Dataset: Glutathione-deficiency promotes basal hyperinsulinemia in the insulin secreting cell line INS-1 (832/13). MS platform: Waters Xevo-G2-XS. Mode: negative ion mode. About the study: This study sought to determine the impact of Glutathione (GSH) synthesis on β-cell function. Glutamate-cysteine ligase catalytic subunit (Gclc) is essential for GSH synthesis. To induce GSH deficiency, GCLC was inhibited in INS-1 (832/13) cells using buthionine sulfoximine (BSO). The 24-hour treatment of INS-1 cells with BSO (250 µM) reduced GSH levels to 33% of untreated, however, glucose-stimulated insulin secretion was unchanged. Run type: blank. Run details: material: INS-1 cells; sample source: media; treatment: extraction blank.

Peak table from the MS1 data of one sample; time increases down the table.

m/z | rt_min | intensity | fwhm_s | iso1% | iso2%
768.549 | 0.74 | 4.9e3 | 1 | - | -
804.575 | 0.75 | 1.1e4 | 2 | - | -
699.487 | 0.75 | 7.3e3 | 2 | - | -
96.958 | 0.75 | 7.1e3 | 1 | - | -
758.568 | 0.75 | 4.4e3 | 1 | - | -
155.946 | 0.76 | 9.5e3 | 4 | - | -
174.954 | 0.76 | 7.5e3 | 4 | - | -
198.991 | 0.76 | 3.9e3 | 12 | - | -
158.060 | 0.76 | 1.4e4 | 7 | - | -
173.957 | 0.76 | 9.3e3 | 4 | - | -
95.978 | 0.76 | 7.4e3 | 4 | - | -
156.945 | 0.76 | 6.9e3 | 4 | - | -
194.939 | 0.76 | 5.9e3 | 4 | - | -
649.417 | 0.76 | 5.1e3 | 17 | - | -
129.090 | 0.77 | 3.1e4 | 7 | 11 | -
651.429 | 0.77 | 5.5e3 | 8 | - | -
242.101 | 0.77 | 5.2e3 | 2 | - | -
96.977 | 0.77 | 5.1e3 | 3 | - | -
218.975 | 0.77 | 3.5e3 | 2 | - | -
119.016 | 0.77 | 4.1e4 | 6 | 8 | -
178.982 | 0.77 | 1.2e4 | 13 | - | -
115.075 | 0.77 | 4.1e3 | 5 | - | -
92.963 | 0.77 | 3.3e3 | 4 | - | -
361.036 | 0.78 | 3.4e3 | 7 | - | -
421.003 | 0.78 | 3.2e3 | 8 | - | -
141.016 | 0.78 | 3.8e3 | 10 | - | -
217.106 | 0.78 | 3.8e3 | 6 | - | -
274.879 | 0.78 | 3.6e3 | 4 | - | -
234.923 | 0.79 | 8.2e3 | 6 | - | -
339.054 | 0.79 | 6.8e3 | 16 | 22 | -
399.021 | 0.79 | 6.7e3 | 16 | 28 | 19
300.911 | 0.79 | 3.7e3 | 4 | - | -
237.093 | 0.79 | 1.0e4 | 6 | - | -
221.031 | 0.79 | 5.9e3 | 7 | - | -
285.272 | 0.80 | 5.6e3 | 3 | - | -
283.435 | 0.80 | 7.7e3 | 9 | - | -
351.251 | 0.81 | 7.9e3 | 19 | 27 | -
257.237 | 0.81 | 5.5e3 | 6 | - | -
280.235 | 0.81 | 5.3e3 | 8 | - | -
127.002 | 0.81 | 3.3e3 | 6 | - | -
421.328 | 0.82 | 1.8e4 | 7 | 27 | -
475.300 | 0.82 | 5.6e3 | 3 | 28 | -
143.383 | 0.82 | 2.2e4 | 2 | - | -
449.360 | 0.82 | 1.2e4 | 7 | - | -
297.152 | 0.83 | 1.9e4 | 82 | 20 | -
425.256 | 0.83 | 3.7e3 | 22 | - | -
325.367 | 0.83 | 3.5e3 | 11 | - | -
340.203 | 0.84 | 1.3e4 | 42 | - | -
365.266 | 0.84 | 6.4e3 | 11 | 28 | -
241.216 | 0.84 | 5.5e3 | 8 | - | -
183.012 | 0.85 | 3.7e3 | 3 | - | -
280.996 | 0.85 | 3.5e3 | 20 | - | -
268.098 | 0.85 | 9.1e3 | 6 | - | -
257.960 | 0.85 | 5.5e3 | 21 | - | -
298.154 | 0.85 | 3.3e3 | 5 | - | -
234.920 | 0.86 | 6.3e3 | 4 | - | -
258.961 | 0.86 | 3.9e3 | 4 | - | -
265.146 | 0.87 | 1.2e4 | 9 | - | -
300.913 | 0.87 | 3.2e3 | 9 | - | -
265.149 | 0.87 | 1.1e4 | 6 | - | -
117.927 | 0.87 | 3.7e3 | 56 | - | -
337.235 | 0.88 | 1.4e4 | 10 | 23 | -
435.345 | 0.88 | 5.8e3 | 4 | - | -
239.125 | 0.89 | 1.3e4 | 3 | 19 | -
254.905 | 0.89 | 1.1e4 | 11 | - | -
135.044 | 0.89 | 7.5e3 | 53 | - | -
324.222 | 0.89 | 5.4e3 | 5 | - | -
463.377 | 0.89 | 3.8e3 | 3 | 36 | -
197.116 | 0.89 | 3.4e3 | 5 | - | -
312.171 | 0.89 | 9.8e3 | 84 | - | -
234.923 | 0.89 | 6.3e3 | 6 | - | -
135.970 | 0.89 | 5.2e3 | 38 | - | -
285.272 | 0.89 | 4.3e3 | 6 | - | -
341.199 | 0.89 | 3.8e3 | 15 | - | -
242.101 | 0.89 | 3.8e3 | 11 | - | -
221.031 | 0.90 | 5.1e3 | 7 | - | -
99.924 | 0.91 | 4.4e3 | 58 | - | -
285.269 | 0.91 | 4.1e3 | 3 | - | -
242.104 | 0.91 | 3.6e3 | 5 | - | -
158.060 | 0.92 | 1.1e4 | 12 | - | -
237.090 | 0.92 | 9.1e3 | 7 | - | -
241.216 | 0.92 | 4.2e3 | 39 | - | -
253.217 | 0.92 | 3.6e3 | 3 | - | -
269.249 | 0.93 | 1.0e4 | 7 | - | -
114.934 | 0.93 | 4.8e3 | 30 | - | -
101.059 | 0.93 | 4.7e3 | 5 | - | -
295.264 | 0.93 | 1.9e4 | 15 | - | -
215.165 | 0.93 | 3.9e3 | 8 | - | -
183.101 | 0.94 | 4.1e3 | 12 | - | -
284.267 | 0.94 | 4.2e4 | 19 | - | -
146.024 | 0.94 | 4.4e3 | 45 | - | -
590.516 | 0.95 | 5.8e3 | 5 | 40 | -
447.345 | 0.95 | 4.5e3 | 7 | 29 | -
185.012 | 0.95 | 4.4e3 | 11 | - | -
492.405 | 0.95 | 3.3e3 | 6 | 45 | -
143.900 | 0.95 | 1.9e4 | 2 | - | -
377.190 | 0.95 | 8.8e3 | 5 | 18 | -
255.088 | 0.95 | 8.2e3 | 7 | 21 | -
618.547 | 0.95 | 6.7e3 | 4 | - | -
349.168 | 0.95 | 6.1e3 | 3 | 25 | -
285.113 | 0.95 | 4.7e3 | 5 | - | -
257.241 | 0.95 | 4.1e3 | 1 | - | -
450.363 | 0.95 | 4.0e3 | 15 | - | -
475.301 | 0.96 | 2.1e4 | 4 | 25 | 8
265.146 | 0.96 | 1.1e4 | 35 | - | -
271.229 | 0.96 | 9.4e3 | 4 | 20 | -
641.398 | 0.96 | 4.0e3 | 3 | 39 | -
520.435 | 0.96 | 4.7e3 | 6 | 38 | -
296.268 | 0.96 | 3.9e3 | 14 | - | -
96.959 | 0.96 | 3.7e3 | 49 | - | -
422.330 | 0.97 | 6.1e3 | 9 | 21 | -
417.209 | 0.97 | 3.5e3 | 24 | - | -
140.985 | 0.98 | 7.8e3 | 13 | - | -
337.202 | 0.98 | 7.0e3 | 5 | - | -
353.198 | 0.98 | 3.2e3 | 8 | - | -
268.739 | 0.99 | 4.0e3 | 14 | - | -
254.908 | 1.01 | 1.1e4 | 6 | - | -
278.941 | 1.01 | 3.9e3 | 3 | - | -
270.208 | 1.01 | 3.8e3 | 14 | - | -
141.091 | 1.02 | 4.0e3 | 4 | - | -
257.241 | 1.02 | 4.0e3 | 4 | - | -
221.028 | 1.02 | 3.7e3 | 5 | - | -
361.061 | 1.04 | 5.5e3 | 5 | - | -
271.225 | 1.04 | 4.4e3 | 2 | - | -
234.923 | 1.05 | 7.2e3 | 4 | - | -
129.090 | 1.06 | 3.9e4 | 4 | 8 | -
248.579 | 1.06 | 4.9e3 | 10 | - | -
156.011 | 1.06 | 4.1e3 | 14 | - | -
253.142 | 1.07 | 4.5e3 | 5 | - | -
185.118 | 1.08 | 7.9e3 | 23 | 13 | -
431.240 | 1.08 | 3.3e3 | 4 | - | -
234.920 | 1.08 | 5.8e3 | 2 | - | -
222.156 | 1.09 | 1.8e4 | 3 | - | -
361.162 | 1.09 | 1.4e4 | 4 | 25 | -
609.339 | 1.09 | 1.2e4 | 3 | 39 | 10
179.035 | 1.09 | 7.1e3 | 5 | - | -
177.091 | 1.09 | 6.8e3 | 4 | 16 | -
378.151 | 1.09 | 6.6e3 | 4 | 40 | -
207.138 | 1.09 | 6.0e3 | 4 | - | -
201.112 | 1.09 | 4.2e3 | 5 | - | -
293.485 | 1.09 | 4.0e3 | 2 | - | -
271.225 | 1.09 | 3.9e3 | 3 | - | -
375.178 | 1.09 | 1.2e4 | 4 | 30 | -
192.114 | 1.09 | 1.0e4 | 4 | - | -
205.124 | 1.09 | 4.4e3 | 4 | 21 | -
571.395 | 1.09 | 3.4e3 | 4 | 33 | -
395.085 | 1.09 | 3.3e3 | 4 | - | -
235.133 | 1.10 | 6.4e3 | 3 | - | -
397.080 | 1.10 | 3.2e3 | 5 | - | -
209.128 | 1.10 | 6.5e3 | 6 | - | -
227.201 | 1.10 | 5.0e3 | 8 | - | -
285.206 | 1.10 | 3.9e3 | 15 | - | -
169.049 | 1.11 | 4.7e3 | 3 | - | -
266.742 | 1.11 | 4.3e3 | 5 | - | -
199.133 | 1.11 | 3.3e3 | 15 | - | -
169.046 | 1.11 | 4.8e3 | 5 | - | -
182.824 | 1.13 | 4.6e3 | 4 | - | -
227.198 | 1.14 | 4.3e3 | 3 | - | -
309.171 | 1.16 | 1.2e4 | 10 | - | -
241.073 | 1.16 | 4.6e3 | 4 | - | -
271.225 | 1.16 | 5.3e3 | 3 | 20 | -
179.035 | 1.17 | 7.8e3 | 2 | - | -
139.063 | 1.17 | 3.4e3 | 12 | - | -
165.055 | 1.17 | 1.3e4 | 13 | - | -
217.109 | 1.17 | 9.9e3 | 27 | - | -
256.962 | 1.18 | 3.3e4 | 26 | - | -
274.879 | 1.18 | 3.2e3 | 18 | - | -
278.937 | 1.18 | 6.0e3 | 5 | - | -
345.154 | 1.19 | 2.0e4 | 12 | 18 | -
167.107 | 1.20 | 5.6e3 | 16 | - | -
279.231 | 1.20 | 4.0e3 | 14 | - | -
237.090 | 1.20 | 7.5e3 | 33 | - | -
253.142 | 1.20 | 5.4e3 | 2 | - | -
183.063 | 1.20 | 5.0e3 | 4 | - | -
248.579 | 1.20 | 4.3e3 | 18 | - | -
283.084 | 1.21 | 3.9e3 | 2 | - | -
221.028 | 1.23 | 4.7e3 | 3 | - | -
174.955 | 1.23 | 3.2e3 | 16 | - | -
249.112 | 1.24 | 6.7e3 | 6 | - | -
193.084 | 1.24 | 5.8e3 | 14 | - | -
257.960 | 1.24 | 5.7e3 | 9 | - | -
221.031 | 1.24 | 4.9e3 | 22 | - | -
269.246 | 1.24 | 6.0e3 | 4 | - | -
156.011 | 1.24 | 4.5e3 | 22 | - | -
129.055 | 1.25 | 6.7e3 | 8 | - | -
253.103 | 1.25 | 4.8e3 | 3 | - | -
313.166 | 1.26 | 4.6e3 | 35 | - | -
227.201 | 1.26 | 4.5e3 | 6 | - | -
209.129 | 1.26 | 3.6e3 | 5 | - | -
299.258 | 1.26 | 3.6e3 | 11 | 23 | -
298.156 | 1.26 | 3.4e3 | 87 | - | -
155.945 | 1.27 | 4.1e3 | 3 | - | -
234.923 | 1.28 | 8.4e3 | 8 | - | -
79.956 | 1.29 | 4.4e3 | 108 | - | -
254.905 | 1.30 | 1.5e4 | 4 | - | -
195.113 | 1.31 | 6.9e3 | 7 | - | -
191.012 | 1.31 | 4.5e3 | 16 | - | -
258.958 | 1.31 | 4.4e3 | 13 | - | -
200.001 | 1.31 | 3.2e3 | 21 | - | -
177.092 | 1.31 | 3.6e3 | 6 | - | -
